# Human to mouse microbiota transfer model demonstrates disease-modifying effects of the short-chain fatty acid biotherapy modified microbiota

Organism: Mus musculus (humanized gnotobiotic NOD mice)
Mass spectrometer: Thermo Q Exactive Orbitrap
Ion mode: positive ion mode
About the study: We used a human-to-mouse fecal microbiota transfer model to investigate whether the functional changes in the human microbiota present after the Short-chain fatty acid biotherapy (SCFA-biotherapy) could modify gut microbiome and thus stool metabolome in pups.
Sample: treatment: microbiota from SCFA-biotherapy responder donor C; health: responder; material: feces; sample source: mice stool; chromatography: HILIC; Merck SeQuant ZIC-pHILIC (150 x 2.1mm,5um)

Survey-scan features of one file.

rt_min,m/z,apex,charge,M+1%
8.23,441.187,3.3e6,1,27
8.23,368.134,1.7e6,-,-
8.23,331.166,1.1e6,-,-
8.23,195.066,9.7e5,-,-
8.25,313.119,4.3e6,-,-
8.25,243.107,1.4e6,-,-
8.25,402.151,1.4e6,-,-
8.25,178.117,1.0e6,-,-
8.26,132.085,1.2e6,-,-
8.26,317.137,1.0e6,-,-
8.28,335.174,2.4e6,-,-
8.29,133.097,5.1e6,-,-
8.29,194.082,4.6e6,-,-
8.29,322.177,3.9e6,-,-
8.29,252.109,3.9e6,-,-
8.29,282.133,3.8e6,-,-
8.29,133.032,3.7e6,-,-
8.29,315.154,2.1e6,-,-
8.29,380.194,2.0e6,-,-
8.29,264.145,1.9e6,-,-
8.29,209.129,1.2e6,-,-
8.29,367.187,9.9e5,-,-
8.31,295.150,1.6e6,-,-
8.31,324.204,1.2e6,-,-
8.31,365.136,1.1e6,-,-
8.31,240.135,1.1e6,-,-
8.32,128.082,5.2e6,-,-
8.32,200.104,2.5e6,-,-
8.32,375.175,2.2e6,-,-
8.34,300.105,2.2e6,-,-
8.34,218.093,1.5e6,-,-
8.34,222.098,1.5e6,-,-
8.34,258.080,1.3e6,-,-
8.34,338.172,1.2e6,-,-
8.34,341.135,1.2e6,-,-
8.34,319.202,1.2e6,-,-
8.34,421.246,1.1e6,-,-
8.34,323.179,9.6e5,-,-
8.35,204.067,1.2e6,-,-
8.35,274.188,1.0e6,-,-
8.37,276.145,3.1e6,-,-
8.37,182.118,2.4e6,-,-
8.37,255.098,1.7e6,-,-
8.37,294.119,1.4e6,-,-
8.37,333.145,1.3e6,-,-
8.37,246.113,1.1e6,-,-
8.37,278.139,1.0e6,-,-
8.40,306.119,2.7e6,-,-
8.40,263.140,1.5e6,-,-
8.40,354.214,1.5e6,-,-
8.40,187.061,1.4e6,-,-
8.40,397.172,1.4e6,-,-
8.40,353.202,1.3e6,-,-
8.40,207.086,9.8e5,-,-
8.42,178.107,3.3e6,-,-
8.42,194.093,1.4e6,-,-
8.42,226.083,1.3e6,-,-
8.42,143.082,1.2e6,-,-
8.42,157.086,1.1e6,-,-
8.43,283.142,5.3e6,-,-
8.43,291.134,1.2e6,-,-
8.43,243.098,9.7e5,-,-
8.43,249.089,9.4e5,-,-
8.45,209.056,1.9e6,-,-
8.46,298.148,2.4e6,-,-
8.46,286.161,1.4e6,-,-
8.46,342.171,1.3e6,-,-
8.48,169.061,2.7e6,-,-
8.48,586.177,1.6e6,-,-
8.48,274.141,1.1e6,-,-
8.48,238.129,9.4e5,-,-
8.49,152.035,3.0e6,-,-
8.49,319.150,1.7e6,-,-
8.51,152.071,5.2e6,-,-
8.51,292.118,2.7e6,-,-
8.51,351.155,1.9e6,-,-
8.51,112.076,1.9e6,-,-
8.51,578.330,1.4e6,-,-
8.51,361.285,1.3e6,-,-
8.51,332.198,1.1e6,-,-
8.51,306.134,1.0e6,-,-
8.52,239.076,2.5e6,-,-
8.52,213.087,2.1e6,-,-
8.52,291.108,1.2e6,-,-
8.52,227.129,1.1e6,-,-
8.54,144.983,1.7e6,-,-
8.54,252.099,1.7e6,-,-
8.54,336.157,1.5e6,-,-
8.54,236.128,1.4e6,-,-
8.54,354.118,1.1e6,-,-
8.57,166.050,1.4e6,-,-
8.57,305.150,1.1e6,-,-
8.57,411.178,1.1e6,-,-
8.57,301.090,9.3e5,-,-
8.58,283.079,1.6e6,-,-
8.58,341.134,1.3e6,-,-
8.58,263.113,1.2e6,-,-
8.58,335.160,1.0e6,-,-
8.58,272.125,9.6e5,-,-
8.60,289.119,3.4e6,-,-
8.60,250.094,3.4e6,-,-
8.60,268.129,2.3e6,-,-
8.60,395.203,2.2e6,-,-
8.60,232.108,1.6e6,-,-
8.60,359.161,1.3e6,-,-
8.60,315.135,1.0e6,-,-
8.61,287.161,1.9e6,-,-
8.61,376.196,1.8e6,-,-
8.61,327.170,1.4e6,-,-
8.61,337.153,1.3e6,-,-
8.61,365.135,1.2e6,-,-
8.61,322.128,1.1e6,-,-
8.61,284.162,9.6e5,-,-
8.63,237.124,2.3e6,-,-
8.63,318.155,1.5e6,-,-
8.63,129.055,9.3e5,-,-
8.64,320.134,2.8e6,-,-
8.64,246.146,1.8e6,-,-
8.64,309.108,1.3e6,-,-
8.66,170.092,2.8e6,-,-
8.66,172.108,1.6e6,-,-
8.66,371.196,1.3e6,-,-
8.66,429.166,1.2e6,-,-
8.66,364.187,1.0e6,-,-
8.66,386.144,9.8e5,-,-
8.67,268.105,2.0e6,-,-
8.67,218.049,1.9e6,-,-
8.67,266.187,1.3e6,-,-
8.67,197.129,1.1e6,-,-
8.67,367.150,1.1e6,-,-
8.67,250.108,9.9e5,-,-
8.69,325.175,3.5e6,-,-
8.69,302.123,2.7e6,-,-
8.69,338.184,2.5e6,-,-
8.69,179.082,1.7e6,-,-
8.69,259.202,1.6e6,-,-
8.69,98.060,1.2e6,-,-
8.69,369.142,1.2e6,-,-
8.69,229.082,1.1e6,-,-
8.69,158.092,1.0e6,-,-
8.70,164.092,4.6e6,-,-
8.70,199.108,4.3e6,-,-
8.70,231.106,2.8e6,-,-
8.70,216.098,2.5e6,-,-
8.70,141.114,1.4e6,-,-
8.70,309.181,1.3e6,-,-
8.70,241.102,1.2e6,-,-
8.70,701.494,1.1e6,-,-
8.70,280.155,1.0e6,-,-
8.72,184.061,4.3e6,-,-
8.72,289.093,2.8e6,-,-
8.72,301.140,2.4e6,-,-
8.72,221.122,1.6e6,-,-
8.72,324.129,1.6e6,-,-
8.72,433.200,1.3e6,-,-
8.72,334.150,1.2e6,-,-
8.72,245.150,1.1e6,-,-
8.72,283.108,9.7e5,-,-
8.73,188.038,4.6e6,-,-
8.73,284.149,4.4e6,-,-
8.73,175.083,4.2e6,-,-
8.73,215.139,2.7e6,-,-
8.73,196.109,2.2e6,-,-
8.73,181.098,1.6e6,-,-
8.73,134.027,1.3e6,-,-
8.73,268.093,1.2e6,-,-
8.73,168.102,1.2e6,-,-
8.73,205.098,1.1e6,-,-
8.73,317.135,1.0e6,-,-
8.73,397.113,9.3e5,-,-
8.75,139.039,9.7e5,-,-
8.76,197.065,1.8e6,-,-
8.76,229.143,1.6e6,-,-
8.76,465.190,1.4e6,-,-
8.76,329.184,1.1e6,-,-
8.76,340.154,1.0e6,-,-
8.78,203.056,1.5e6,-,-
8.78,381.167,1.2e6,-,-
8.78,356.133,1.0e6,-,-
8.79,382.113,2.3e6,-,-
8.79,493.282,1.7e6,-,-
8.79,283.165,1.2e6,-,-
8.79,193.098,1.1e6,-,-
8.79,227.112,1.0e6,-,-
8.79,253.130,9.3e5,-,-
8.81,435.236,1.7e6,-,-
8.81,401.208,1.5e6,-,-
8.81,331.150,1.3e6,-,-
8.81,362.180,1.3e6,-,-
8.82,448.220,1.9e6,-,-
8.82,344.199,1.8e6,-,-
8.82,281.077,1.4e6,-,-
8.82,357.166,1.4e6,-,-
8.82,275.124,1.2e6,-,-
8.82,471.091,9.9e5,-,-
8.84,225.124,3.7e6,-,-
8.84,224.112,2.4e6,-,-
8.84,280.129,2.3e6,-,-
8.84,313.153,2.0e6,-,-
8.84,126.092,1.9e6,-,-
8.84,334.177,1.4e6,-,-
8.84,198.087,1.1e6,-,-
8.84,251.139,1.1e6,-,-
8.84,227.129,1.0e6,-,-
8.86,227.140,5.0e6,-,-
8.86,244.099,2.3e6,-,-
8.86,350.164,2.0e6,-,-
8.86,225.087,1.5e6,-,-
8.86,204.044,1.5e6,-,-
8.86,472.209,1.3e6,-,-
8.86,317.171,1.3e6,-,-
8.86,860.196,1.0e6,-,-
8.86,378.171,1.0e6,-,-
8.87,290.175,1.2e6,-,-
8.87,399.177,9.3e5,-,-
8.89,437.192,1.2e6,-,-
8.89,414.140,9.5e5,-,-
8.90,167.046,4.7e6,-,-
8.90,303.155,2.5e6,-,-
8.90,407.192,1.4e6,-,-
8.90,465.272,1.4e6,-,-
8.90,310.091,1.1e6,-,-
8.92,204.087,3.9e6,-,-
8.92,343.150,2.4e6,-,-
8.92,859.193,1.9e6,-,-
8.92,313.090,1.3e6,-,-
8.92,383.145,9.6e5,-,-
8.92,136.076,9.4e5,-,-
8.93,208.097,5.0e6,-,-
8.93,171.095,2.4e6,-,-
8.93,432.198,2.3e6,-,-
8.93,279.096,2.2e6,-,-
8.93,341.184,1.7e6,-,-
8.93,167.082,1.4e6,-,-
8.95,238.094,1.6e6,-,-
8.95,298.142,1.1e6,-,-
8.95,434.166,1.1e6,-,-
8.96,331.129,1.5e6,-,-
8.96,292.191,1.5e6,-,-
8.98,224.129,2.4e6,-,-
8.98,318.098,1.3e6,-,-
8.98,192.078,1.0e6,-,-
8.98,360.129,9.6e5,-,-
8.99,257.133,1.8e6,-,-
8.99,301.122,1.7e6,-,-
8.99,161.092,1.4e6,-,-
8.99,259.080,1.3e6,-,-
8.99,154.050,9.8e5,-,-
9.01,260.092,5.0e6,-,-
9.01,232.082,1.1e6,-,-
9.01,142.087,1.0e6,-,-
9.02,254.124,2.1e6,-,-
9.02,99.055,1.8e6,-,-
9.02,362.208,9.9e5,-,-
9.02,388.259,9.5e5,-,-
9.04,234.134,5.2e6,-,-
9.04,231.114,3.3e6,-,-
9.04,406.159,1.7e6,-,-
9.04,829.183,1.4e6,-,-
9.04,243.118,1.4e6,-,-
9.04,181.073,1.3e6,-,-
9.04,358.148,1.2e6,-,-
9.04,131.163,9.6e5,-,-
9.04,364.160,9.3e5,-,-
9.05,234.077,4.9e6,-,-
9.05,210.088,4.6e6,-,-
9.05,117.055,4.2e6,-,-
9.05,143.082,1.6e6,-,-
9.05,306.155,1.5e6,-,-
9.05,191.082,1.4e6,-,-
9.05,151.062,1.2e6,-,-
9.05,696.539,9.7e5,-,-
9.07,323.123,2.2e6,-,-
9.07,328.154,1.6e6,-,-
9.08,357.183,3.9e6,-,-
9.08,189.124,3.8e6,-,-
9.08,289.213,1.6e6,-,-
9.08,234.044,1.2e6,-,-
9.08,421.161,9.8e5,-,-
9.10,337.176,1.2e6,-,-
9.10,354.118,1.2e6,-,-
9.11,247.129,1.7e6,-,-
9.11,358.163,1.2e6,-,-
9.11,361.140,1.0e6,-,-
9.11,259.149,9.8e5,-,-
9.11,222.098,9.4e5,-,-
9.13,296.162,2.8e6,-,-
9.13,312.144,1.9e6,-,-
9.13,320.198,1.6e6,-,-
9.13,477.235,1.2e6,-,-
9.13,264.123,1.1e6,-,-
9.13,362.144,1.0e6,-,-
9.14,176.129,3.7e6,-,-
9.14,221.103,1.3e6,-,-
9.16,332.160,4.4e6,1,26
9.16,293.186,2.4e6,-,-
9.16,168.102,1.6e6,-,-
9.16,330.182,1.2e6,-,-
9.17,246.087,4.0e6,-,-
9.17,159.077,3.2e6,-,-
9.17,203.092,2.5e6,-,-
9.17,124.040,1.1e6,-,-
9.19,354.203,1.3e6,-,-
9.19,243.097,1.0e6,-,-
9.20,336.192,3.0e6,-,-
9.20,215.093,2.0e6,-,-
9.20,396.129,1.1e6,-,-
9.20,399.177,9.9e5,-,-
9.22,185.081,1.2e6,-,-
9.23,308.136,3.8e6,-,-
9.23,278.114,1.2e6,-,-
9.23,210.123,1.0e6,-,-
9.25,338.171,2.7e6,-,-
9.25,220.083,2.2e6,-,-
9.25,349.140,2.0e6,-,-
9.25,280.202,1.5e6,-,-
9.25,345.087,1.4e6,-,-
9.25,374.144,1.1e6,-,-
9.25,126.066,1.1e6,-,-
9.25,329.183,1.0e6,-,-
9.26,467.251,3.5e6,1,31
9.26,213.087,2.8e6,-,-
9.26,269.150,2.6e6,-,-
9.26,216.070,2.5e6,-,-
9.26,166.050,1.7e6,-,-
9.26,239.123,1.3e6,-,-
9.26,146.060,1.3e6,-,-
9.28,286.142,4.4e6,-,-
9.28,99.044,3.7e6,-,-
9.28,173.081,2.3e6,-,-
9.28,232.061,1.6e6,-,-
9.28,322.143,1.2e6,-,-
9.28,217.108,1.0e6,-,-
9.30,257.150,2.2e6,-,-
9.30,218.139,2.1e6,-,-
9.30,218.093,2.0e6,-,-
9.30,282.120,1.6e6,-,-
9.30,262.081,1.3e6,-,-
9.30,138.043,1.1e6,-,-
9.30,304.103,9.3e5,-,-
9.31,320.161,2.0e6,-,-
9.31,232.088,1.8e6,-,-
9.31,220.108,1.5e6,-,-
9.31,263.103,1.4e6,-,-
9.31,306.155,1.3e6,-,-
9.31,142.050,1.3e6,-,-
9.31,180.077,1.2e6,-,-
9.31,359.182,1.1e6,-,-
9.31,177.033,1.1e6,-,-
9.31,350.144,1.0e6,-,-
9.33,198.113,2.4e6,-,-
9.33,406.209,1.9e6,-,-
9.33,318.182,1.8e6,-,-
9.33,303.135,1.8e6,-,-
9.33,366.214,1.5e6,-,-
9.33,227.129,1.3e6,-,-
9.33,178.108,1.2e6,-,-
9.33,266.114,1.2e6,-,-
9.33,364.224,9.8e5,-,-
9.33,123.056,9.5e5,-,-
9.34,409.173,3.8e6,-,-
9.34,617.191,2.1e6,-,-
9.34,241.102,1.5e6,-,-
9.34,291.108,1.5e6,-,-
9.34,364.187,1.5e6,-,-
9.34,241.155,1.1e6,-,-
9.36,172.109,5.0e6,-,-
9.36,326.122,4.2e6,-,-
9.36,111.044,2.9e6,-,-
9.36,276.160,2.3e6,-,-
9.36,168.033,1.8e6,-,-
9.36,126.022,1.6e6,-,-
9.36,148.097,1.4e6,-,-
9.36,395.216,1.2e6,-,-
9.37,208.064,5.0e6,-,-
9.37,271.130,4.6e6,-,-
9.37,110.060,2.9e6,-,-
9.37,254.114,2.5e6,-,-
9.37,427.172,1.1e6,-,-
9.39,262.166,5.0e6,-,-
9.39,267.121,2.0e6,-,-
9.39,356.147,1.6e6,-,-
9.39,188.038,1.4e6,-,-
9.39,383.146,1.2e6,-,-
9.39,324.193,9.7e5,-,-
9.40,215.067,1.2e6,-,-
9.40,309.097,1.2e6,-,-
9.40,367.149,1.1e6,-,-
9.40,209.118,1.1e6,-,-
9.40,367.187,1.1e6,-,-
9.42,284.125,4.2e6,-,-
9.42,174.022,3.6e6,-,-
9.42,334.093,2.8e6,-,-
9.42,187.108,2.7e6,-,-
9.42,334.129,1.6e6,-,-
9.42,364.138,1.3e6,-,-
9.42,324.167,1.2e6,-,-
9.42,350.208,1.1e6,-,-
9.42,199.072,1.0e6,-,-
9.42,142.063,9.7e5,-,-
